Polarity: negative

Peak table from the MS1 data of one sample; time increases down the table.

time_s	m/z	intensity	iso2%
1013	1295.955	3.4e1	-
1013	574.428	3.1e1	-
1013	1267.924	2.8e1	-
1013	1223.900	2.0e1	-
1013	886.658	1.4e1	-
1013	123.906	1.2e1	-
1013	479.331	2.9e1	-
1013	931.669	2.7e1	-
1013	760.596	2.6e1	-
1013	1042.783	1.3e1	-
1014	200.861	5.0e1	-
1014	1136.857	5.0e1	-
1014	453.332	3.5e1	-
1014	1049.770	3.4e1	-
1014	930.669	2.2e1	-
1014	585.387	5.8e1	-
1014	1063.771	3.1e1	-
1014	941.735	1.5e1	-
1015	1141.835	3.2e1	-
1015	968.783	2.7e1	-
1015	1155.840	2.5e1	-
1015	1701.154	2.5e1	-
1015	905.681	1.9e1	-
1015	951.782	6.0e1	-
1015	481.341	5.4e1	-
1015	765.465	2.3e1	-
1015	803.538	1.9e1	-
1015	102.935	1.4e1	-
1015	700.474	1.3e1	-
1016	199.847	2.8e1	-
1016	1142.866	2.5e1	-
1016	845.597	2.5e1	-
1016	1144.813	2.0e1	-
1016	929.679	3.3e1	-
1016	1062.765	3.2e1	-
1016	1150.847	2.4e1	-
1016	875.674	2.3e1	-
1016	1152.837	2.2e1	-
1016	1237.906	1.9e1	-
1016	1353.994	1.8e1	-
1016	182.989	1.3e1	-
1017	806.608	5.3e1	-
1017	1211.891	3.8e1	-
1017	1131.832	3.7e1	-
1017	909.732	2.3e1	-
1017	1049.792	2.2e1	-
1017	125.931	2.1e1	-
1017	114.939	2.1e1	-
1017	1013.804	1.6e1	-
1017	670.520	3.2e1	-
1017	926.241	2.4e1	-
1017	1073.802	1.6e1	-
1017	409.262	1.5e1	-
1018	1138.867	1.1e1	-
1018	1155.809	2.1e1	-
1018	1195.873	2.1e1	-
1018	1143.837	2.1e1	-
1018	995.755	1.6e1	-
1019	1061.795	3.5e1	-
1019	1199.925	2.4e1	-
1019	711.484	2.3e1	-
1019	691.515	2.2e1	-
1019	694.527	1.1e1	-
1020	1209.876	5.0e1	-
1020	621.357	4.7e1	-
1020	787.424	3.1e1	-
1020	1137.840	2.6e1	-
1020	656.382	2.6e1	-
1020	742.396	2.5e1	-
1020	485.279	6.2e1	-
1020	693.383	5.7e1	-
1020	835.504	5.2e1	-
1020	123.901	1.3e1	-
1021	1295.924	4.5e1	-
1021	1127.818	1.6e1	-
1021	980.550	3.7e1	-
1021	1310.962	2.2e1	-
1021	1224.881	1.9e1	-
1021	1381.973	1.8e1	-
1022	1101.820	5.6e1	-
1022	1131.846	5.6e1	-
1022	917.660	4.3e1	-
1022	1700.184	3.1e1	-
1022	1166.839	2.1e1	-
1022	1149.854	6.1e1	-
1022	1129.841	4.2e1	-
1022	1268.932	4.1e1	-
1022	481.333	3.8e1	-
1022	997.796	3.4e1	-
1022	1007.767	3.2e1	-
1022	1353.981	2.9e1	-
1022	963.797	2.7e1	-
1022	1076.798	2.5e1	-
1022	1155.828	2.3e1	-
1022	1014.771	2.0e1	-
1023	831.590	6.0e1	-
1023	806.607	5.9e1	-
1023	1103.811	5.3e1	-
1023	1339.004	4.0e1	-
1023	725.506	3.9e1	-
1023	1337.980	3.7e1	-
1023	977.750	3.2e1	-
1023	1137.880	3.0e1	-
1023	395.265	2.9e1	-
1023	822.608	2.6e1	-
1023	971.546	2.3e1	-
1023	1367.992	1.7e1	-
1023	1355.980	1.6e1	-
1023	1175.874	4.8e1	-
1023	574.434	4.7e1	-
1023	1061.773	4.1e1	-
1023	1267.905	3.8e1	-
1023	1108.849	3.7e1	-
1023	1351.977	3.6e1	-
1023	985.796	3.5e1	-
1023	1099.813	3.5e1	-
1023	1163.867	3.1e1	-
1023	930.680	3.0e1	-
1023	1158.851	3.0e1	-
1023	829.611	2.9e1	-
1023	931.694	2.9e1	-
1023	899.678	2.9e1	-
1023	1196.858	2.6e1	-
1023	955.527	2.5e1	-
1023	1298.923	2.4e1	-
1023	1284.941	2.2e1	-
1024	998.566	5.4e1	-
1024	1295.916	4.5e1	-
1024	438.349	2.9e1	-
1024	1269.926	2.6e1	-
1024	1700.208	2.2e1	-
1024	1047.777	4.5e1	-
1024	1225.878	4.0e1	-
1024	114.935	2.2e1	-
1024	964.762	2.2e1	-
1025	1195.853	3.0e1	-
1025	1064.781	2.9e1	-
1025	925.233	2.6e1	-
1025	1171.879	1.7e1	-
1025	102.935	1.6e1	-
1025	101.933	5.3e1	-
1025	876.456	3.7e1	-
1025	830.458	2.5e1	-
1026	1301.927	2.8e1	-
1026	325.189	1.9e1	-
1026	1154.872	1.6e1	-
1026	1296.935	4.7e1	-
1026	829.442	4.2e1	-
1026	627.441	3.9e1	-
1026	1145.873	3.7e1	-
1026	1254.937	2.3e1	-
1026	1180.859	1.6e1	-
1027	875.453	6.0e1	-
1027	101.935	4.3e1	-
1027	1176.889	3.0e1	-
1027	677.410	5.8e1	-
1027	999.818	2.3e1	-
1027	982.786	2.2e1	-
1027	707.458	1.5e1	-
1028	860.586	5.0e1	-
1028	1211.872	4.2e1	-
1028	963.782	2.3e1	-
1028	125.930	2.1e1	-
1028	201.859	1.7e1	-
1029	759.601	3.8e1	-
1029	1128.837	1.6e1	-
1029	671.485	2.9e1	-
1029	1213.886	2.4e1	-
1029	897.709	2.0e1	-
1030	585.371	5.9e1	-
1030	925.210	3.6e1	-
1030	1150.854	3.2e1	-
1030	1269.913	2.6e1	-
1030	910.759	2.1e1	-
1030	1102.822	3.9e1	-
1030	787.534	3.6e1	-
1030	1146.860	3.2e1	-
1030	1338.993	3.1e1	-
1030	875.471	2.9e1	-
1030	1071.791	2.0e1	-
1031	1132.857	3.0e1	-
1031	861.589	2.9e1	-
1031	691.536	2.9e1	-
1031	1701.198	2.5e1	-
1031	1049.581	2.3e1	-
1031	1057.760	2.0e1	-
1031	160.917	1.7e1	-
1031	467.345	6.2e1	-
1031	1210.872	5.5e1	-
1031	1092.819	4.1e1	-
1031	1077.782	3.1e1	-
1031	713.483	1.8e1	-
1031	795.589	1.2e1	-
1032	1161.847	4.8e1	-
1032	1296.917	4.1e1	-
1032	998.790	3.1e1	-
1032	1144.839	2.9e1	-
1032	1011.774	2.8e1	-
1032	1155.836	2.5e1	98
1032	1340.002	2.4e1	-
